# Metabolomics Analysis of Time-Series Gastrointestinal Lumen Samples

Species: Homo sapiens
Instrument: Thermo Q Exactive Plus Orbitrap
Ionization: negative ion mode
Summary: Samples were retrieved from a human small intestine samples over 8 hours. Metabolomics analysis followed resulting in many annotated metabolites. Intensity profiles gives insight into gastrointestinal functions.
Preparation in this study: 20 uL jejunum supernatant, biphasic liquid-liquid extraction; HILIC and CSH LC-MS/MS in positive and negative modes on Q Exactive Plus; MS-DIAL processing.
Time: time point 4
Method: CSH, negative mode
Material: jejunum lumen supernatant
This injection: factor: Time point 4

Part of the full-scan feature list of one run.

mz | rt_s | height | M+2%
404.9507 | 572 | 1.3e5 | -
486.8989 | 572 | 1.2e5 | -
233.1540 | 572 | 6.0e4 | -
212.0516 | 572 | 2.6e5 | -
322.8931 | 572 | 7.2e4 | -
298.1291 | 573 | 2.2e5 | -
141.0218 | 573 | 2.1e5 | -
220.9949 | 573 | 1.3e5 | -
213.0151 | 573 | 9.4e4 | -
119.0235 | 573 | 6.5e4 | -
215.0814 | 573 | 1.3e5 | -
370.8675 | 573 | 6.2e4 | -
146.0233 | 574 | 1.0e5 | -
121.0280 | 574 | 1.4e5 | -
439.2822 | 574 | 1.1e5 | -
211.2267 | 575 | 2.5e5 | -
135.0343 | 575 | 2.3e5 | -
154.9947 | 575 | 6.2e4 | -
211.2233 | 575 | 2.3e5 | -
274.9708 | 575 | 6.3e4 | -
270.9743 | 575 | 6.0e4 | -
507.3721 | 576 | 1.4e5 | -
227.2007 | 576 | 7.4e4 | -
212.1346 | 576 | 4.4e5 | -
188.9703 | 576 | 1.8e5 | -
157.0105 | 576 | 1.2e5 | -
388.0285 | 576 | 6.2e4 | -
508.9836 | 576 | 1.5e5 | -
171.1377 | 577 | 2.0e5 | -
409.2433 | 577 | 1.4e5 | -
215.0815 | 577 | 1.2e5 | -
233.1540 | 577 | 7.0e4 | -
211.0661 | 577 | 6.9e4 | -
297.9968 | 577 | 6.3e4 | -
278.9378 | 577 | 5.8e4 | -
141.0474 | 578 | 1.7e5 | -
418.9119 | 578 | 1.4e5 | -
129.0542 | 578 | 6.5e4 | -
157.0143 | 578 | 5.8e4 | -
483.3264 | 578 | 1.4e5 | -
290.1754 | 578 | 1.2e5 | -
274.1802 | 578 | 6.2e4 | -
138.0181 | 580 | 6.6e4 | -
212.0926 | 580 | 4.4e5 | -
316.9832 | 580 | 2.4e5 | -
288.9081 | 580 | 1.2e5 | -
216.9957 | 580 | 8.0e4 | -
482.3321 | 580 | 6.8e4 | -
139.0055 | 580 | 4.0e5 | -
212.0474 | 580 | 1.6e5 | -
115.9191 | 580 | 1.4e5 | -
158.9703 | 580 | 6.6e4 | -
159.9775 | 581 | 1.4e5 | -
332.2693 | 581 | 1.2e5 | -
218.9625 | 581 | 1.1e5 | -
463.0110 | 581 | 7.8e4 | -
217.0379 | 581 | 7.7e4 | -
116.0238 | 581 | 6.7e4 | -
334.1058 | 581 | 6.4e4 | -
143.1062 | 581 | 4.0e5 | -
404.9504 | 581 | 7.4e4 | -
234.9808 | 581 | 6.4e4 | -
142.0395 | 581 | 6.2e4 | -
368.2458 | 582 | 2.7e5 | -
212.0517 | 582 | 2.4e5 | -
262.9263 | 582 | 1.2e5 | -
497.0006 | 582 | 6.6e4 | -
212.9262 | 582 | 3.4e5 | -
211.2266 | 582 | 2.9e5 | -
468.9689 | 582 | 1.3e5 | -
215.0670 | 582 | 8.1e4 | -
405.3030 | 582 | 7.3e4 | -
146.0233 | 582 | 6.3e4 | -
278.9379 | 582 | 6.1e4 | -
213.1333 | 583 | 1.8e5 | -
297.9966 | 583 | 7.8e4 | -
143.9898 | 583 | 1.1e5 | -
127.0361 | 583 | 7.0e4 | -
382.9552 | 583 | 6.1e4 | -
242.9845 | 583 | 5.8e4 | -
160.9724 | 583 | 1.1e5 | -
414.9976 | 583 | 5.7e4 | -
394.2866 | 584 | 1.1e5 | -
370.8673 | 584 | 5.9e4 | -
284.2667 | 584 | 1.6e5 | -
126.9970 | 584 | 8.2e4 | -
619.4602 | 584 | 7.6e4 | -
212.0516 | 585 | 2.1e5 | -
332.9942 | 585 | 1.5e5 | -
211.2223 | 585 | 7.6e4 | -
233.1535 | 585 | 6.2e4 | -
154.9947 | 585 | 6.2e4 | -
494.9681 | 585 | 6.2e4 | -
216.9957 | 585 | 8.3e4 | -
272.0951 | 585 | 7.7e4 | -
215.0807 | 585 | 7.4e4 | -
318.9792 | 585 | 7.1e4 | -
176.9824 | 586 | 1.8e5 | -
217.0379 | 586 | 1.0e5 | -
212.0991 | 586 | 1.9e5 | -
352.9768 | 586 | 1.5e5 | -
404.8960 | 586 | 1.3e5 | -
334.9493 | 587 | 6.7e4 | -
137.0260 | 587 | 2.4e5 | -
362.9807 | 587 | 1.5e5 | -
212.9261 | 588 | 2.9e5 | -
278.9378 | 588 | 1.2e5 | -
135.0343 | 588 | 2.7e5 | -
213.0183 | 588 | 1.5e5 | -
239.0949 | 588 | 7.2e4 | -
300.1253 | 588 | 6.0e4 | -
819.6380 | 588 | 2.2e5 | -
126.0908 | 588 | 1.3e5 | -
465.3247 | 588 | 6.4e4 | -
256.2355 | 589 | 1.6e5 | -
494.9194 | 589 | 1.3e5 | -
434.9797 | 589 | 7.9e4 | -
218.9625 | 589 | 7.0e4 | -
220.0189 | 589 | 1.3e5 | -
246.9802 | 589 | 1.1e5 | -
213.0890 | 590 | 1.7e5 | -
196.0238 | 590 | 7.2e4 | -
297.1522 | 590 | 6.9e4 | -
158.9702 | 590 | 6.7e4 | -
172.0964 | 590 | 5.8e4 | -
135.0343 | 590 | 2.5e5 | -
292.8905 | 590 | 1.6e5 | -
382.9142 | 590 | 1.4e5 | -
292.9453 | 590 | 7.8e4 | -
154.9947 | 590 | 5.8e4 | -
211.2269 | 590 | 2.5e5 | -
306.0256 | 590 | 1.8e5 | -
256.0821 | 590 | 1.2e5 | -
129.0906 | 590 | 7.7e4 | -
414.9975 | 590 | 7.6e4 | -
213.0206 | 591 | 1.6e5 | -
405.3025 | 591 | 6.7e4 | -
440.9475 | 592 | 1.6e5 | -
619.4603 | 592 | 1.3e5 | -
468.9689 | 592 | 1.3e5 | -
404.9504 | 592 | 1.1e5 | -
217.0069 | 592 | 8.6e4 | -
216.9957 | 592 | 7.6e4 | -
212.0960 | 592 | 2.9e5 | -
212.0479 | 592 | 2.7e5 | -
820.6411 | 592 | 2.0e5 | -
141.0089 | 592 | 2.0e5 | -
577.4130 | 592 | 1.3e5 | -
173.1168 | 592 | 6.3e4 | -
226.0536 | 593 | 7.5e4 | -
138.0181 | 593 | 6.5e4 | -
212.0549 | 593 | 4.4e5 | -
297.9969 | 594 | 7.5e4 | -
370.8673 | 594 | 1.1e5 | -
217.0380 | 594 | 7.7e4 | -
171.0186 | 594 | 5.9e4 | -
141.0101 | 595 | 1.5e5 | -
759.6172 | 595 | 6.7e4 | -
140.9847 | 595 | 2.5e5 | -
394.2617 | 596 | 6.1e4 | -
215.0810 | 596 | 1.2e5 | -
203.0222 | 596 | 6.9e4 | -
483.3262 | 597 | 1.8e5 | -
136.9896 | 597 | 1.3e5 | -
154.9948 | 597 | 1.1e5 | -
705.5513 | 597 | 6.4e4 | -
143.0698 | 597 | 5.8e4 | -
135.0344 | 597 | 2.5e5 | -
322.8932 | 597 | 6.4e4 | -
118.0283 | 598 | 2.3e5 | -
256.0821 | 598 | 1.3e5 | -
494.9689 | 599 | 6.8e4 | -
213.0227 | 600 | 1.4e5 | -
362.9807 | 600 | 1.3e5 | -
216.9956 | 600 | 7.7e4 | -
173.9561 | 601 | 2.0e5 | -
118.9679 | 601 | 1.8e5 | -
465.3244 | 601 | 6.6e4 | -
211.2264 | 601 | 2.4e5 | -
217.0380 | 601 | 7.3e4 | -
173.1168 | 601 | 6.0e4 | -
374.0131 | 602 | 1.8e5 | -
263.0118 | 602 | 1.6e5 | -
359.1527 | 602 | 1.3e5 | -
325.1833 | 602 | 2.1e5 | -
316.1032 | 602 | 1.9e5 | -
405.3028 | 602 | 7.6e4 | -
347.0103 | 602 | 7.4e4 | -
470.2673 | 602 | 7.2e4 | -
318.9791 | 602 | 6.5e4 | -
508.3482 | 602 | 5.8e4 | -
212.0485 | 602 | 2.5e5 | -
215.0808 | 602 | 7.9e4 | -
176.9481 | 602 | 7.7e4 | -
337.2353 | 602 | 6.0e4 | -
256.9561 | 602 | 5.8e4 | -
262.0202 | 603 | 2.5e5 | -
394.2867 | 603 | 1.4e5 | -
246.9801 | 603 | 8.0e4 | -
382.9549 | 603 | 7.3e4 | -
330.9142 | 603 | 6.9e4 | -
272.0950 | 603 | 5.8e4 | -
143.0197 | 604 | 3.2e5 | -
269.0875 | 604 | 1.8e5 | -
213.1324 | 604 | 1.6e5 | -
158.9703 | 604 | 6.5e4 | -
450.3138 | 604 | 1.9e5 | -
176.9824 | 604 | 1.9e5 | -
255.1530 | 604 | 6.4e4 | -
212.1007 | 605 | 1.7e5 | -
220.9948 | 605 | 1.3e5 | -
383.1736 | 605 | 8.1e4 | -
143.1062 | 605 | 4.3e5 | -
242.9845 | 605 | 7.3e4 | -
234.9809 | 606 | 8.6e4 | -
300.0085 | 606 | 7.6e4 | -
141.0215 | 606 | 3.3e5 | -
370.8676 | 607 | 7.7e4 | -
212.0550 | 607 | 4.9e5 | -
157.0104 | 607 | 6.6e4 | -
121.0279 | 607 | 1.7e5 | -
215.0670 | 607 | 5.8e4 | -
212.9273 | 608 | 3.0e5 | -
414.9972 | 608 | 7.2e4 | -
129.0541 | 608 | 6.2e4 | -
470.2663 | 608 | 6.2e4 | -
400.9817 | 608 | 5.9e4 | -
140.9844 | 608 | 2.9e5 | -
394.2864 | 608 | 8.3e4 | -
215.0806 | 608 | 7.1e4 | -
337.2353 | 608 | 6.8e4 | -
212.1000 | 609 | 1.7e5 | -
212.1059 | 609 | 1.5e5 | -
270.9742 | 609 | 1.4e5 | -
480.9884 | 609 | 7.8e4 | -
145.0855 | 609 | 6.2e4 | -
213.0206 | 609 | 1.6e5 | -
330.9627 | 609 | 1.3e5 | -
166.9925 | 609 | 6.6e4 | -
486.8983 | 610 | 7.4e4 | -
508.9350 | 610 | 2.0e5 | -
325.1833 | 610 | 2.0e5 | -
507.3733 | 610 | 1.9e5 | -
820.6398 | 610 | 1.4e5 | -
394.2619 | 610 | 7.9e4 | -
212.0926 | 610 | 4.0e5 | -
141.0229 | 610 | 2.0e5 | -
445.2198 | 610 | 1.7e5 | -
465.3238 | 610 | 1.4e5 | -
396.9701 | 610 | 1.2e5 | -
141.0089 | 611 | 2.2e5 | -
347.0099 | 611 | 1.4e5 | -
239.0948 | 611 | 1.4e5 | -
143.9898 | 611 | 1.4e5 | -
159.1011 | 611 | 1.2e5 | -
314.9678 | 611 | 7.7e4 | -
141.0449 | 611 | 2.6e5 | -
468.9688 | 611 | 1.5e5 | -
242.9846 | 611 | 6.1e4 | -
135.0343 | 612 | 2.6e5 | -
420.3221 | 612 | 1.7e5 | -
316.9834 | 613 | 2.5e5 | -
426.9321 | 613 | 2.2e5 | -
370.2428 | 613 | 1.2e5 | -
218.9625 | 613 | 7.0e4 | -
156.9423 | 613 | 6.7e4 | -
137.0259 | 613 | 1.9e5 | -
156.9796 | 613 | 1.7e5 | -
213.1358 | 613 | 1.6e5 | -
160.9723 | 613 | 7.5e4 | -
359.9975 | 613 | 7.4e4 | -
306.9548 | 613 | 6.4e4 | -
185.0458 | 613 | 6.1e4 | -
577.4128 | 614 | 1.5e5 | -
383.1735 | 614 | 1.4e5 | -
370.8673 | 614 | 7.4e4 | -
439.2821 | 614 | 1.3e5 | -
233.9229 | 614 | 1.3e5 | -
414.9979 | 614 | 1.3e5 | -
159.9775 | 614 | 1.1e5 | -
158.9702 | 614 | 7.9e4 | -
483.3267 | 614 | 7.2e4 | -
116.9709 | 615 | 4.0e5 | -
212.0481 | 615 | 1.9e5 | -
494.9197 | 615 | 1.4e5 | -
272.0951 | 615 | 1.1e5 | -
216.9957 | 615 | 7.9e4 | -
382.9547 | 615 | 6.8e4 | -
121.0279 | 615 | 1.7e5 | -
211.2263 | 616 | 2.5e5 | -
119.0235 | 616 | 7.2e4 | -
302.0875 | 616 | 6.9e4 | -
212.0517 | 617 | 2.3e5 | -
396.9296 | 617 | 1.9e5 | -
440.9478 | 617 | 1.4e5 | -
497.0002 | 617 | 1.4e5 | -
217.0380 | 617 | 1.2e5 | -
318.9793 | 617 | 6.9e4 | -
465.3238 | 617 | 6.7e4 | -
455.2488 | 617 | 6.3e4 | -
135.0342 | 617 | 2.9e5 | -
331.0355 | 617 | 5.8e4 | -
430.9677 | 618 | 7.3e4 | -
297.1521 | 618 | 6.7e4 | -
146.0232 | 618 | 6.5e4 | -
166.9822 | 618 | 5.9e4 | -
143.1061 | 618 | 3.6e5 | -
141.0091 | 618 | 2.3e5 | -
141.0468 | 619 | 2.7e5 | -
281.2478 | 619 | 1.8e5 | -
486.8988 | 619 | 1.3e5 | -
126.9971 | 619 | 1.0e5 | -
138.0181 | 619 | 7.3e4 | -
201.0243 | 619 | 1.9e5 | -
256.9563 | 619 | 6.7e4 | -
119.0235 | 619 | 6.7e4 | -
314.9678 | 619 | 6.4e4 | -
434.3373 | 620 | 2.1e5 | -
148.1116 | 620 | 1.7e5 | -
280.9776 | 620 | 1.6e5 | -
306.9548 | 620 | 7.5e4 | -
418.9118 | 620 | 6.8e4 | -
226.0536 | 620 | 6.3e4 | -
278.9380 | 620 | 6.2e4 | -
404.9505 | 620 | 1.3e5 | -
418.9660 | 620 | 1.2e5 | -
274.9709 | 620 | 7.7e4 | -
129.0542 | 620 | 6.1e4 | -
140.9848 | 621 | 3.0e5 | -
362.9807 | 621 | 2.0e5 | -
434.9797 | 621 | 7.2e4 | -
129.0906 | 621 | 1.5e5 | -
142.0216 | 621 | 6.9e4 | -
155.9455 | 622 | 1.9e5 | -
141.0104 | 622 | 1.7e5 | -
266.9624 | 622 | 1.3e5 | -
302.9681 | 622 | 1.2e5 | -
507.3717 | 623 | 1.5e5 | -
819.6384 | 623 | 1.4e5 | -
891.6774 | 623 | 1.3e5 | -
218.9625 | 623 | 6.4e4 | -
196.0237 | 623 | 1.2e5 | -
365.2662 | 623 | 6.7e4 | -
212.9266 | 624 | 2.7e5 | -
211.2262 | 624 | 2.3e5 | -
310.9013 | 624 | 1.4e5 | -
171.1013 | 624 | 1.4e5 | -
409.2436 | 624 | 7.6e4 | -
316.9833 | 624 | 2.7e5 | -
157.0105 | 624 | 1.4e5 | -
129.9743 | 624 | 7.2e4 | -
198.9742 | 624 | 6.6e4 | -
220.0191 | 625 | 7.7e4 | -
270.9742 | 625 | 6.3e4 | -
166.9924 | 625 | 6.1e4 | -
482.3317 | 625 | 7.4e4 | -
330.9626 | 626 | 6.1e4 | -
135.0343 | 626 | 2.5e5 | -
211.2269 | 626 | 2.4e5 | -
344.9293 | 626 | 2.3e5 | -
262.9265 | 626 | 1.6e5 | -
232.9782 | 626 | 1.4e5 | -
486.8987 | 626 | 7.8e4 | -
331.0354 | 626 | 6.3e4 | -
414.9972 | 627 | 6.0e4 | -
272.0951 | 627 | 6.8e4 | -
337.2353 | 627 | 6.4e4 | -
382.9141 | 628 | 1.4e5 | -
215.0812 | 628 | 7.2e4 | -
213.1357 | 628 | 1.6e5 | -
213.0223 | 628 | 1.3e5 | -
359.9974 | 628 | 1.2e5 | -
314.9677 | 628 | 7.6e4 | -
300.9113 | 629 | 1.6e5 | -
236.9704 | 629 | 3.8e5 | -
140.9855 | 629 | 2.9e5 | -
196.0239 | 629 | 1.2e5 | -
434.9797 | 629 | 6.3e4 | -
213.0891 | 630 | 1.9e5 | -
156.9425 | 630 | 1.3e5 | -
416.9525 | 630 | 6.2e4 | -
212.0960 | 630 | 3.0e5 | -
220.9948 | 630 | 1.4e5 | -
199.1694 | 631 | 1.6e5 | -
359.0305 | 631 | 1.2e5 | -
159.1012 | 631 | 6.5e4 | -
135.0344 | 632 | 2.1e5 | -
486.8990 | 632 | 1.4e5 | -
217.0380 | 632 | 7.5e4 | -
470.2671 | 632 | 6.8e4 | -
215.0805 | 632 | 6.1e4 | -
172.0965 | 633 | 6.5e4 | -
481.3292 | 633 | 3.7e5 | -
276.9420 | 633 | 2.6e5 | -
141.0088 | 633 | 2.1e5 | -
439.2826 | 633 | 1.9e5 | -
891.6766 | 633 | 1.8e5 | -
819.6386 | 633 | 1.7e5 | -
140.9839 | 634 | 2.8e5 | -
396.9294 | 634 | 2.0e5 | -
